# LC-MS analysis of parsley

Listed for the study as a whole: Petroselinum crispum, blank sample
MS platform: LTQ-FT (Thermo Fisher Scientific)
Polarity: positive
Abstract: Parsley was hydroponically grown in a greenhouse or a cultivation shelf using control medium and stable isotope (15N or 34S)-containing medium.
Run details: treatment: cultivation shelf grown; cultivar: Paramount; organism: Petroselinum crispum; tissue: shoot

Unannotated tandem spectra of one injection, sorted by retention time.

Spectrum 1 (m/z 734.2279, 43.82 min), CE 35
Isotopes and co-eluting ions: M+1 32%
peakList:
  - [420.280, 6]
  - [651.207, 54]
  - [652.215, 11]
  - [690.339, 100]
  - [691.338, 25]
  - [716.246, 6]

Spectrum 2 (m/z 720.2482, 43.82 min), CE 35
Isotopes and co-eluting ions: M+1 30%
peakList:
  - [246.175, 5]
  - [252.214, 7]
  - [270.161, 100]
  - [271.134, 13]
  - [288.119, 24]
  - [301.181, 19]
  - [384.249, 15]
  - [402.197, 18]
  - [409.196, 5]
  - [420.274, 60]
  - [421.375, 11]
  - [487.274, 6]
  - [570.313, 31]
  - [571.355, 10]
  - [588.290, 33]
  - [589.294, 11]
  - [702.384, 5]

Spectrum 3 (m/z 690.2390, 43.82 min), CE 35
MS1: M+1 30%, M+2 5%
peakList:
  - [270.151, 22]
  - [271.115, 10]
  - [288.206, 42]
  - [420.266, 100]
  - [540.256, 9]
  - [558.233, 77]

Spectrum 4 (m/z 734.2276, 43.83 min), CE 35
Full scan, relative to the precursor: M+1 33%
peakList:
  - [420.268, 5]
  - [651.183, 56]
  - [690.291, 100]
  - [716.253, 7]

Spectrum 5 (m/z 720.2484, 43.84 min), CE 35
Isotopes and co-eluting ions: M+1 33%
peakList:
  - [246.092, 5]
  - [252.220, 5]
  - [270.132, 100]
  - [288.182, 20]
  - [301.159, 21]
  - [343.190, 5]
  - [384.283, 17]
  - [402.254, 19]
  - [409.270, 8]
  - [420.303, 62]
  - [487.224, 7]
  - [570.362, 33]
  - [588.324, 40]
  - [702.446, 5]

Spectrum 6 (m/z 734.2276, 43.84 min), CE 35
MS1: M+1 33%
peakList:
  - [420.243, 6]
  - [651.216, 58]
  - [652.233, 22]
  - [690.349, 100]
  - [691.357, 47]
  - [716.267, 6]

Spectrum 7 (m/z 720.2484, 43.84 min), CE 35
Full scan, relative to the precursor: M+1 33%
peakList:
  - [246.237, 4]
  - [252.189, 6]
  - [270.150, 100]
  - [271.163, 12]
  - [288.156, 22]
  - [301.136, 20]
  - [384.271, 16]
  - [402.213, 19]
  - [409.171, 6]
  - [420.280, 61]
  - [421.307, 9]
  - [487.184, 6]
  - [570.286, 32]
  - [571.288, 9]
  - [588.265, 34]
  - [589.282, 10]
  - [702.396, 6]

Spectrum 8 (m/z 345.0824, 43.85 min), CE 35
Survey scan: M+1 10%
peakList:
  - [241.042, 100]

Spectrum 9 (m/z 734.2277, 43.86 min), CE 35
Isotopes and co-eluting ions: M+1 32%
peakList:
  - [420.333, 6]
  - [651.268, 57]
  - [690.288, 100]
  - [716.243, 6]

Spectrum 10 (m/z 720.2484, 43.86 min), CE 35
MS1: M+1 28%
peakList:
  - [252.109, 7]
  - [270.222, 100]
  - [288.181, 25]
  - [301.127, 26]
  - [343.174, 4]
  - [384.315, 15]
  - [402.245, 19]
  - [409.203, 6]
  - [420.264, 58]
  - [487.197, 5]
  - [570.282, 34]
  - [588.294, 43]
  - [702.080, 8]

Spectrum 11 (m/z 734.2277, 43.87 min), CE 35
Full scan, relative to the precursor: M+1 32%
peakList:
  - [420.269, 5]
  - [651.225, 55]
  - [652.202, 10]
  - [690.308, 100]
  - [691.313, 23]
  - [716.264, 5]

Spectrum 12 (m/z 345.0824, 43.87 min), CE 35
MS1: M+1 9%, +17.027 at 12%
peakList:
  - [241.048, 100]
